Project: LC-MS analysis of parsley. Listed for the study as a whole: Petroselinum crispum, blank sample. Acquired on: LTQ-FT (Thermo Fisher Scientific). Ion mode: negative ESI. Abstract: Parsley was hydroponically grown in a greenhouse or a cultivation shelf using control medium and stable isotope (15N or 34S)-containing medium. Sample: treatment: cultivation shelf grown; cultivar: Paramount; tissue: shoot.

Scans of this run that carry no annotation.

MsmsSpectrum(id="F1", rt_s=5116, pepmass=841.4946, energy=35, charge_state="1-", x=[380.882, 483.448, 519.792, 521.383, 552.717, 563.575, 604.136, 611.506, 737.077, 776.150, 779.595, 823.041, 823.738, 824.698], intensity=[61, 46, 45, 28, 31, 25, 100, 69, 38, 26, 76, 72, 31, 26])

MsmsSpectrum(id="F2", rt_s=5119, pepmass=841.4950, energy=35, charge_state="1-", x=[276.281, 493.511, 525.279, 558.691, 669.795, 709.314, 717.472, 731.640, 773.180, 794.946, 805.030, 822.450, 823.619, 824.272], intensity=[34, 41, 46, 34, 36, 49, 92, 100, 53, 38, 75, 56, 46, 60])

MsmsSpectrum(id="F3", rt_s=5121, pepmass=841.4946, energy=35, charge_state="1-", x=[268.991, 443.318, 534.470, 554.577, 695.376, 748.542, 757.328, 773.291, 777.658, 794.819, 802.687, 804.657, 805.743, 823.097], intensity=[31, 41, 24, 27, 42, 37, 92, 51, 19, 28, 63, 35, 100, 95])

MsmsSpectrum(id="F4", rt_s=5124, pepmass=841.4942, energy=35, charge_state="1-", x=[292.968, 300.368, 395.138, 445.281, 529.349, 629.292, 647.627, 656.855, 714.800, 719.570, 777.043, 795.288, 805.302, 823.487], intensity=[27, 31, 24, 26, 34, 52, 42, 31, 77, 59, 79, 43, 100, 70])

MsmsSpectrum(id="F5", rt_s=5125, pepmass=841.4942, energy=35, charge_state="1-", x=[379.202, 466.278, 499.540, 511.214, 563.223, 704.355, 740.085, 754.694, 777.892, 796.278, 806.096, 808.447, 812.388, 825.250], intensity=[16, 43, 29, 60, 29, 26, 100, 51, 13, 54, 41, 54, 34, 96])

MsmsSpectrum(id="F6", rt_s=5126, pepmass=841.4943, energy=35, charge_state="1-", x=[258.008, 269.212, 285.163, 339.320, 511.222, 517.946, 631.666, 671.560, 673.480, 678.456, 697.355, 820.823, 823.325, 824.574], intensity=[45, 31, 25, 47, 30, 21, 21, 72, 100, 33, 46, 24, 25, 46])

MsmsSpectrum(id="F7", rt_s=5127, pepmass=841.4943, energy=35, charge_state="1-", x=[475.263, 591.060, 655.745, 704.444, 738.224, 740.541, 775.092, 779.820, 796.351, 797.719, 798.663, 804.251, 806.406, 824.301], intensity=[26, 30, 22, 32, 21, 25, 25, 29, 46, 100, 36, 39, 47, 51])

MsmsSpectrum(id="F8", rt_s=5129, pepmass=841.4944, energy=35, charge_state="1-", x=[482.535, 547.170, 581.357, 591.394, 665.213, 721.641, 726.829, 748.910, 796.766, 799.514, 804.769, 805.633, 822.642, 823.274], intensity=[42, 48, 65, 93, 36, 57, 36, 71, 47, 85, 44, 52, 100, 65])

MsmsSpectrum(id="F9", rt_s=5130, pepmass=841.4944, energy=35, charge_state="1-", x=[379.180, 399.197, 415.258, 610.320, 654.588, 656.008, 754.959, 761.574, 774.459, 789.265, 797.722, 814.215, 824.317, 825.343], intensity=[37, 44, 56, 100, 49, 51, 37, 56, 62, 57, 42, 81, 42, 90])

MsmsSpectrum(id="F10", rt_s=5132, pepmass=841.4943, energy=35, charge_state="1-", x=[397.389, 517.288, 563.234, 598.350, 660.442, 667.771, 727.764, 757.294, 783.247, 794.990, 797.524, 818.056, 823.414, 824.713], intensity=[41, 43, 100, 70, 32, 83, 83, 75, 36, 81, 97, 54, 38, 76])

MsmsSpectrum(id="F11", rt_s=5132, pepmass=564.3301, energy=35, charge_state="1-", x=[269.157, 270.134, 432.348, 504.372, 518.216], intensity=[2, 2, 1, 100, 2])

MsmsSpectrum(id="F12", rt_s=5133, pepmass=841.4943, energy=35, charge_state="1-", x=[305.076, 440.123, 455.153, 548.525, 558.470, 602.850, 746.634, 753.575, 762.897, 780.292, 797.670, 815.694, 816.644, 823.543], intensity=[25, 45, 67, 44, 28, 74, 33, 100, 37, 40, 27, 40, 26, 33])

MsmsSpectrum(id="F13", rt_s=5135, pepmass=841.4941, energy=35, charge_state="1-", x=[277.002, 432.508, 483.350, 529.261, 547.459, 554.324, 563.365, 657.649, 731.125, 753.458, 754.997, 777.124, 797.464, 805.109], intensity=[80, 45, 56, 25, 48, 30, 60, 39, 44, 26, 19, 35, 100, 31])

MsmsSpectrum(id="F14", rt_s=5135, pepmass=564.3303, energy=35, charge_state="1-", x=[269.096, 270.118, 504.381, 518.405], intensity=[2, 4, 100, 2])

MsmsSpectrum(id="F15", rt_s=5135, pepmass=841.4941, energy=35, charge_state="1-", x=[379.323, 406.385, 553.372, 573.394, 658.306, 675.270, 681.213, 693.516, 712.026, 795.729, 798.168, 806.807, 824.222, 824.866], intensity=[79, 25, 32, 41, 28, 41, 23, 24, 44, 63, 96, 39, 100, 25])

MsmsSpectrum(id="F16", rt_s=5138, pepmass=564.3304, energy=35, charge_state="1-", x=[269.129, 270.092, 432.228, 504.307, 518.162], intensity=[2, 4, 2, 100, 1])

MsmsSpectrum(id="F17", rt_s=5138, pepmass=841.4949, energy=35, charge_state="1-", x=[420.435, 512.428, 559.315, 578.303, 600.643, 624.606, 670.316, 676.189, 757.472, 766.667, 790.373, 806.599, 824.212, 825.442], intensity=[31, 32, 53, 94, 55, 97, 28, 33, 32, 54, 32, 100, 94, 43])

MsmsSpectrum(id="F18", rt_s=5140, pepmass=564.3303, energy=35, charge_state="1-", x=[269.117, 270.098, 504.337, 504.940, 518.202], intensity=[3, 4, 100, 1, 3])

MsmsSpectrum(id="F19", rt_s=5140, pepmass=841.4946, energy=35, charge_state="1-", x=[305.219, 379.259, 397.170, 415.034, 545.522, 554.183, 563.374, 592.946, 657.375, 675.338, 759.885, 794.541, 795.563, 822.837], intensity=[35, 62, 92, 78, 31, 22, 61, 33, 25, 45, 27, 36, 71, 100])

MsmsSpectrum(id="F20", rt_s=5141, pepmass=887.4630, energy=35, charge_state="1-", x=[283.983, 475.367, 485.568, 545.235, 636.332, 735.578, 755.620, 762.203, 841.037, 841.699, 843.456, 850.621, 851.853, 854.675], intensity=[23, 41, 42, 18, 12, 15, 19, 13, 100, 86, 71, 23, 50, 17])

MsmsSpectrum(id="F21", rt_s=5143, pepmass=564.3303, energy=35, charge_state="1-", x=[269.128, 270.057, 432.393, 504.350, 518.054, 546.235], intensity=[3, 4, 1, 100, 2, 1])

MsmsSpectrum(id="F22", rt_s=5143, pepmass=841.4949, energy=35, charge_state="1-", x=[379.257, 606.164, 675.249, 687.836, 695.074, 727.296, 756.557, 757.873, 783.363, 797.445, 805.132, 823.294, 825.320, 827.816], intensity=[84, 29, 84, 21, 26, 58, 47, 25, 50, 100, 41, 72, 33, 40])

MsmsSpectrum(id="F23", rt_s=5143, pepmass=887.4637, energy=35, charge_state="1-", x=[499.658, 557.288, 624.453, 642.475, 701.309, 815.453, 822.982, 828.345, 841.260, 841.893, 851.868, 868.786, 869.798, 881.732], intensity=[21, 28, 12, 9, 30, 13, 10, 10, 100, 10, 99, 17, 10, 10])

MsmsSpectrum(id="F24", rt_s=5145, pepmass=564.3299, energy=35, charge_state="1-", x=[269.026, 270.113, 279.288, 432.002, 504.427, 518.330, 528.247], intensity=[3, 7, 2, 1, 100, 1, 1])

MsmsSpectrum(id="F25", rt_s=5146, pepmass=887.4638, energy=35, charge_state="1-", x=[305.218, 370.918, 379.031, 555.186, 556.411, 605.655, 633.588, 723.458, 725.770, 803.277, 841.310, 850.852, 851.804, 869.858], intensity=[10, 9, 5, 18, 6, 6, 14, 10, 7, 20, 100, 7, 27, 16])

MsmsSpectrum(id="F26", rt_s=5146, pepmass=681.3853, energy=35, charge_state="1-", x=[213.095, 234.976, 249.240, 253.283, 261.084, 431.346, 445.344, 449.340, 453.528, 519.294, 563.405, 616.800, 635.620, 637.373], intensity=[15, 4, 29, 7, 2, 23, 3, 100, 2, 3, 2, 5, 2, 9])

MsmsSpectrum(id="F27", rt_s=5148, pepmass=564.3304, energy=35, x=[269.061, 270.116, 504.455], intensity=[5, 7, 100])

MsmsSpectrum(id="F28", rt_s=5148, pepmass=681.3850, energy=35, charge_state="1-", x=[213.214, 249.296, 253.142, 393.394, 431.279, 445.439, 449.270, 519.497, 616.889, 624.286, 635.526, 637.447, 645.505, 662.773], intensity=[16, 34, 4, 3, 30, 2, 100, 4, 2, 2, 2, 10, 2, 6])

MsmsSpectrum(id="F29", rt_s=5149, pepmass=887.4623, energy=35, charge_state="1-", x=[363.292, 396.995, 498.127, 556.346, 581.491, 601.282, 638.944, 639.582, 741.475, 779.964, 841.312, 851.571, 866.944, 869.526], intensity=[15, 24, 20, 22, 20, 47, 34, 20, 17, 21, 100, 59, 17, 61])

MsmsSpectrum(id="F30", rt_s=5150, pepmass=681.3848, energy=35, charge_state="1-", x=[213.116, 235.148, 253.173, 311.069, 393.443, 415.132, 431.396, 445.278, 449.304, 459.231, 553.291, 634.880, 637.058, 663.446], intensity=[10, 2, 8, 2, 3, 3, 22, 3, 100, 4, 2, 4, 3, 11])
